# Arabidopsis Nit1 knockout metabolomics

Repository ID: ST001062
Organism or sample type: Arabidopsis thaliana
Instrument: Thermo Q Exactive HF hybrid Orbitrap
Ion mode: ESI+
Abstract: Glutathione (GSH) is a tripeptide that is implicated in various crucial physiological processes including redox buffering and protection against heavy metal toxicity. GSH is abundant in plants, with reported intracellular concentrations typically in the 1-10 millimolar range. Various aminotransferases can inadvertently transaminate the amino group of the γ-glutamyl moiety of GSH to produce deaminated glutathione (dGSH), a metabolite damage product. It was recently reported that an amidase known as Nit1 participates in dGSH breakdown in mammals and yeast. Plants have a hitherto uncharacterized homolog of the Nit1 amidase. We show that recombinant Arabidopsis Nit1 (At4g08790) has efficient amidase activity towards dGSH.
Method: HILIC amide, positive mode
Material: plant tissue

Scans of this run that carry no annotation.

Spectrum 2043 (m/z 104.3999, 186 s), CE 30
60.0811 [10000]; 58.0654 [921]

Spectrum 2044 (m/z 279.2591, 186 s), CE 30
104.1071 [10000]

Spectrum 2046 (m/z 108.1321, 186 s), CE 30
108.1321 [10000]; 61.0873 [701]; 60.0811 [1238]; 58.0655 [188]

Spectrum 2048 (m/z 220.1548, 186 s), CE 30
138.8202 [10000]; 90.0551 [8750]

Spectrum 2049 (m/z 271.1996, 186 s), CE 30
105.1105 [8154]; 104.1071 [10000]

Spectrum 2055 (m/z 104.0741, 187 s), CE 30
60.0810 [10000]; 58.0654 [884]

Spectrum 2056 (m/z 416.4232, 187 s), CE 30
402.3431 [9688]; 329.1651 [10000]; 88.0985 [8979]; 54.1515 [7944]

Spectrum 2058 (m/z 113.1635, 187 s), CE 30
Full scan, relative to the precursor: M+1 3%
113.1635 [10000]; 69.1374 [2612]; 66.1155 [130]

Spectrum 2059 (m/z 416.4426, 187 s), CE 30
217.1494 [10000]; 217.1280 [4343]; 80.2565 [3000]; 54.0954 [2939]

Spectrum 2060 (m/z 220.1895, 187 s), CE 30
217.1518 [10000]; 145.9498 [5044]; 142.0031 [7951]; 141.0001 [6036]; 120.8499 [4405]; 96.0523 [5461]; 85.9494 [4341]

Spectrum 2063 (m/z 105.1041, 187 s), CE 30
61.0844 [10000]; 60.0811 [7084]; 59.0687 [794]; 58.0655 [641]

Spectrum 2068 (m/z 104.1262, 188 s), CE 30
60.0810 [10000]; 58.0654 [842]

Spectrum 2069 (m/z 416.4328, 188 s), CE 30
217.5300 [10000]; 171.7989 [2280]; 119.0854 [3223]; 110.9515 [2720]; 100.2062 [2324]

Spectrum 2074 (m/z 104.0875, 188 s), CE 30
60.0811 [10000]; 58.0654 [847]

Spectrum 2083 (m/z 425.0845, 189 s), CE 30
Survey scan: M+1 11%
425.0857 [10000]; 367.1379 [3844]; 214.1480 [7548]; 184.0736 [3300]; 112.0760 [1849]

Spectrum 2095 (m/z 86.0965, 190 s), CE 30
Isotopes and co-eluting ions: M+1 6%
86.0965 [10000]; 69.0701 [747]

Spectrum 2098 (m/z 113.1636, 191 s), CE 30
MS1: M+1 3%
95.0493 [5593]; 85.0652 [5423]; 71.0492 [5709]; 70.0653 [7551]; 70.0290 [8107]; 67.0544 [10000]; 66.9709 [4807]

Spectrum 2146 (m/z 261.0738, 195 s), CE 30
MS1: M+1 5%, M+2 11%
261.0757 [10000]; 211.1566 [1570]; 163.9608 [1532]; 99.0443 [2356]

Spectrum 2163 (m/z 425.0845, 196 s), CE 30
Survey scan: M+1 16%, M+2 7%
425.0858 [10000]; 343.2062 [272]; 323.7781 [248]; 274.7591 [272]; 263.0356 [313]; 184.1949 [338]; 184.0742 [1512]; 161.0598 [299]

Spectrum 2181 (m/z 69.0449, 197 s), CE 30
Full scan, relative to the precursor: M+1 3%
69.0448 [10000]

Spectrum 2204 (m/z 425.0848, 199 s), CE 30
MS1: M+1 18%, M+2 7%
425.0851 [10000]; 407.9443 [363]; 263.0321 [1317]; 184.0742 [613]; 131.9807 [355]; 112.1160 [445]; 83.8809 [346]; 78.0306 [353]; 70.8800 [349]

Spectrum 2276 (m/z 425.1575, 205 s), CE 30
425.1581 [10000]; 367.1360 [109]; 184.0732 [270]

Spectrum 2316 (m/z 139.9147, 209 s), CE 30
122.0428 [10000]; 70.0653 [1866]

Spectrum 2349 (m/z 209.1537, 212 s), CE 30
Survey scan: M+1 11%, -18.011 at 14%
209.1573 [6431]; 167.1431 [10000]; 153.0910 [2612]; 151.1119 [6104]; 150.0911 [2910]; 149.0963 [2839]; 133.1012 [2781]; 131.0856 [2939]; 109.1013 [3127]; 109.0648 [3811]; 107.0855 [2952]; 83.0855 [4160]; 83.0492 [6577]; 55.0546 [4219]

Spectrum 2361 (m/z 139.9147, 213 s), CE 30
122.0425 [10000]; 97.9412 [2394]; 96.0639 [2407]; 94.0652 [4965]; 80.8813 [2489]

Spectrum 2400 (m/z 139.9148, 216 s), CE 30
125.0234 [10000]; 122.8372 [5796]; 116.9716 [7604]; 94.0646 [5420]

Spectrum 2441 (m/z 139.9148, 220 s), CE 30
132.4218 [6657]; 116.9718 [10000]; 101.4652 [6651]

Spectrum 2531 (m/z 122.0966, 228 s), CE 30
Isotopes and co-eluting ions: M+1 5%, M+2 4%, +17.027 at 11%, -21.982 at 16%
122.0965 [10000]; 79.0544 [111]

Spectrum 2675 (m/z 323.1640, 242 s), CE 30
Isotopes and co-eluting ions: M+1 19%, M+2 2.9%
323.1637 [5913]; 164.0741 [6528]; 84.0809 [10000]

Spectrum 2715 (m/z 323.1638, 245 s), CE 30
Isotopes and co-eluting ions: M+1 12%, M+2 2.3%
323.1636 [4504]; 164.0740 [5991]; 84.0809 [10000]

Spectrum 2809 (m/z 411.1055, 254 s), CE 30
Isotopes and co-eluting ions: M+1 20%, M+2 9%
411.1081 [10000]; 249.1098 [1772]; 184.0732 [874]; 140.0701 [211]; 135.0048 [149]; 110.0603 [1157]

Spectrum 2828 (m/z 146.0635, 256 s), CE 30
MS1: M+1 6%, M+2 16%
146.0618 [10000]; 129.0373 [810]; 128.0506 [462]; 121.9662 [610]; 118.0651 [559]; 101.0422 [3540]; 98.0600 [2396]; 87.0262 [3774]; 86.0605 [572]; 82.0651 [3247]; 81.0336 [660]; 65.0056 [988]; 61.0110 [4124]; 55.0546 [4421]

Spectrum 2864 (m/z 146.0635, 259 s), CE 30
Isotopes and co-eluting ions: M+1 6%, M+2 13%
146.0620 [10000]; 129.0365 [896]; 101.0420 [3896]; 98.0601 [2913]; 87.0263 [3391]; 86.0597 [451]; 82.0653 [4402]; 81.0336 [495]; 75.0263 [797]; 65.0058 [906]; 61.0109 [4929]; 58.9951 [401]; 55.0546 [5312]

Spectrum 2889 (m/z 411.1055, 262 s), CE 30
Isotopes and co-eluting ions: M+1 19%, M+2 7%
411.1067 [10000]; 295.2729 [127]; 249.1100 [780]; 215.8468 [729]; 184.0733 [505]; 129.8655 [133]; 110.0602 [261]; 70.9664 [105]

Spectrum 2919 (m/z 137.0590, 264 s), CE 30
120.0388 [10000]; 95.0435 [2816]

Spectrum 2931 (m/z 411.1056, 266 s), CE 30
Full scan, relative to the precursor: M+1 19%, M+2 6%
357.6977 [5421]; 249.1086 [10000]; 147.9022 [5776]; 73.9203 [5040]

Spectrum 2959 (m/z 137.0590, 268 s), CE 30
120.0394 [10000]; 95.0435 [3761]

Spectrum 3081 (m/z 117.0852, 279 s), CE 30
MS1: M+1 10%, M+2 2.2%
117.0851 [10000]; 107.1009 [153]; 89.0903 [920]; 75.0632 [142]; 71.0492 [85]

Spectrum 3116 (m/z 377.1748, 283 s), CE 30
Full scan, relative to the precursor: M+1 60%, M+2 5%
117.0851 [10000]

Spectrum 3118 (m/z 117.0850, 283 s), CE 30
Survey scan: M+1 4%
117.0851 [10000]; 89.0902 [1077]; 75.0634 [205]

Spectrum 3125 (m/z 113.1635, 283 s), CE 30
96.0447 [3537]; 96.0082 [4739]; 70.0652 [4615]; 70.0289 [10000]

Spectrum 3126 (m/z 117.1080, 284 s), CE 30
107.1008 [757]; 89.0902 [10000]; 75.0633 [1658]

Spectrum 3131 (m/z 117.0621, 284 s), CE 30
89.0902 [10000]; 75.0633 [756]

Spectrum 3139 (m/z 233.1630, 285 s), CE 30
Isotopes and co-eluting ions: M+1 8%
117.0851 [10000]

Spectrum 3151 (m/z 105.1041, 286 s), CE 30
61.0844 [10000]; 60.0811 [7365]; 59.0687 [867]; 58.0653 [521]

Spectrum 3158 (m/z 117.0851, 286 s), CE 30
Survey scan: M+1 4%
117.0851 [10000]; 114.9351 [76]; 89.0902 [912]; 75.0634 [82]; 64.0802 [71]

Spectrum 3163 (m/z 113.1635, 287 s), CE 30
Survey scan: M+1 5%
96.0078 [2418]; 70.0289 [10000]; 57.0321 [1887]

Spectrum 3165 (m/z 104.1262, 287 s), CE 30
60.0811 [10000]; 58.0654 [878]

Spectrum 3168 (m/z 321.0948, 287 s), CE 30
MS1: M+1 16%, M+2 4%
321.0949 [10000]; 218.0875 [58]; 218.0684 [58]; 182.0815 [171]; 164.0712 [227]; 84.0808 [58]

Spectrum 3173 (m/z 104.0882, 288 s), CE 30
60.0811 [10000]; 58.0655 [832]

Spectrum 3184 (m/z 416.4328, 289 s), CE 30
333.7711 [1965]; 216.1769 [10000]; 201.1694 [1946]; 178.1238 [2179]; 120.0893 [2683]; 119.0857 [7827]; 115.0232 [2147]; 76.9337 [2295]; 62.0446 [1879]; 51.9513 [1851]

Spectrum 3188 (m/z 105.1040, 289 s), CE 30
61.0844 [10000]; 60.0811 [7204]; 59.0689 [808]; 58.0655 [606]

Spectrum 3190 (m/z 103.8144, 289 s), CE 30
60.0811 [10000]; 58.0654 [981]

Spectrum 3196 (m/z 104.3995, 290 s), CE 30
60.0810 [10000]; 58.0654 [944]

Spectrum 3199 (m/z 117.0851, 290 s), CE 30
117.0851 [10000]; 107.1002 [56]; 89.0901 [1100]; 54.9956 [69]

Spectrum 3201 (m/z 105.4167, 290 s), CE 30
61.0844 [10000]; 60.0811 [6990]; 59.0688 [801]; 58.0655 [585]

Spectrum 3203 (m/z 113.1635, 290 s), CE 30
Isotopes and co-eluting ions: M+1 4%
113.1635 [10000]; 69.1374 [2781]; 66.1156 [151]

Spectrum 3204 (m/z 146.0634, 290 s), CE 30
146.0603 [10000]; 129.0364 [315]; 128.0494 [982]; 121.9657 [268]; 101.0424 [1438]; 100.0756 [214]; 98.0598 [1108]; 87.0262 [1072]; 82.0650 [1228]; 81.0333 [358]; 75.0262 [277]; 61.0108 [1611]; 56.0496 [238]; 55.0547 [1718]

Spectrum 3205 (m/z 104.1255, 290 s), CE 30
60.0811 [10000]; 58.0654 [841]

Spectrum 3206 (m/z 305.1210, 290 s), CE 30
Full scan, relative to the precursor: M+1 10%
305.1212 [10000]; 143.0682 [133]

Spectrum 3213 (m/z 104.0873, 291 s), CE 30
60.0811 [10000]; 58.0655 [972]

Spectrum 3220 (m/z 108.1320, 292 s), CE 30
108.1321 [10000]; 61.0873 [720]; 60.0811 [1161]; 58.0654 [234]

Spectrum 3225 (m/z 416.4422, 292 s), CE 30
213.6619 [6924]; 213.6362 [10000]; 153.5844 [1749]; 120.0892 [2013]; 119.0853 [2781]; 100.9010 [2244]; 90.4622 [1606]; 73.7052 [1560]; 58.2650 [1835]; 52.4386 [1823]

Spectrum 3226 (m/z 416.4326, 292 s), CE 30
155.8340 [6226]; 132.0482 [6074]; 119.0857 [10000]; 64.9642 [6826]

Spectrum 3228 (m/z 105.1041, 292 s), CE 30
61.0844 [10000]; 60.0811 [6822]; 59.0687 [757]; 58.0655 [516]

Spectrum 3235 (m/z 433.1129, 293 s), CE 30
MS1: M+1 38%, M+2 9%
287.0550 [10000]

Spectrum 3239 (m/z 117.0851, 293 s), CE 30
117.0851 [10000]; 107.1008 [187]; 89.0901 [721]; 75.0636 [88]

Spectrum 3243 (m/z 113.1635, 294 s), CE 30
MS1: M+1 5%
113.1635 [10000]; 69.1374 [2703]

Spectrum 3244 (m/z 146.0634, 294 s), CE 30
146.0604 [10000]; 129.0365 [201]; 128.0495 [790]; 121.9662 [273]; 101.0421 [1445]; 98.0600 [1414]; 87.0264 [1273]; 82.0652 [1401]; 81.0336 [313]; 75.0264 [312]; 70.0653 [185]; 65.0056 [352]; 61.0110 [1615]; 55.0547 [2053]

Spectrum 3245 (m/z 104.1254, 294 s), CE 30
60.0811 [10000]; 58.0654 [853]

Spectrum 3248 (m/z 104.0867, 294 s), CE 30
60.0810 [10000]; 58.0654 [906]

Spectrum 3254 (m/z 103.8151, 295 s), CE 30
60.0811 [10000]; 58.0655 [908]

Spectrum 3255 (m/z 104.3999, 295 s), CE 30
60.0811 [10000]; 58.0654 [745]

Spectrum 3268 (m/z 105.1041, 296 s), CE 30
61.0844 [10000]; 60.0810 [6686]; 59.0687 [754]; 58.0653 [740]

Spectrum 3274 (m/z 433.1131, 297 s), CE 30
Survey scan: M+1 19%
287.0550 [10000]

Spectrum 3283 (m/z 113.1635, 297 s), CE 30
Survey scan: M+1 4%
113.1635 [10000]; 69.1374 [2795]; 66.1155 [136]

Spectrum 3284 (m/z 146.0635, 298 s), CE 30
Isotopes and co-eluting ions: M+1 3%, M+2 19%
146.0603 [10000]; 129.0369 [268]; 128.0495 [1024]; 118.0652 [149]; 101.0423 [939]; 100.0757 [182]; 98.0602 [877]; 87.0263 [638]; 86.0601 [190]; 82.0653 [1185]; 81.0335 [266]; 65.0057 [499]; 61.0109 [1371]; 55.0546 [1172]

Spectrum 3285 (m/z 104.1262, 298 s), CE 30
60.0811 [10000]; 58.0655 [843]

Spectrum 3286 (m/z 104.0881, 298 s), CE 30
60.0811 [10000]; 58.0655 [798]

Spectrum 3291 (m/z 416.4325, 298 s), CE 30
322.1676 [2284]; 272.1129 [1760]; 120.0891 [3054]; 119.0854 [10000]

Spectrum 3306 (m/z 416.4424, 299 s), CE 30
128.1241 [5674]; 119.0856 [10000]; 97.7564 [6025]; 91.6221 [6597]; 69.8335 [5645]; 57.3399 [5693]; 56.7710 [6582]; 54.5155 [5659]

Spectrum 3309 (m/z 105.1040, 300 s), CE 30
61.0844 [10000]; 60.0811 [7122]; 59.0687 [685]; 58.0654 [576]

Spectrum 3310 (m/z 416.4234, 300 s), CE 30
220.0599 [6621]; 147.1938 [4426]; 145.9051 [5386]; 120.0891 [8965]; 119.0853 [10000]

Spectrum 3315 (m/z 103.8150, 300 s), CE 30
60.0811 [10000]; 58.0655 [945]

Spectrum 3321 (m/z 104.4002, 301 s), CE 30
60.0811 [10000]; 58.0654 [1017]

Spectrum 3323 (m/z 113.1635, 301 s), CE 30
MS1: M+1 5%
113.1635 [10000]; 69.1374 [2551]; 66.1156 [156]

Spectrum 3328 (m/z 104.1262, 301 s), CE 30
60.0811 [10000]; 58.0654 [873]

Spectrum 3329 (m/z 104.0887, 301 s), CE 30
60.0811 [10000]; 58.0655 [886]

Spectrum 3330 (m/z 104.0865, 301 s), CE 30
60.0811 [10000]; 58.0654 [902]

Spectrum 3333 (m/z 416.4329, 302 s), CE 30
405.0049 [2639]; 358.9882 [2617]; 119.0859 [10000]; 65.9877 [2430]

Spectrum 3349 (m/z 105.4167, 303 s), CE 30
61.0844 [10000]; 60.0811 [7650]; 59.0687 [730]; 58.0656 [595]
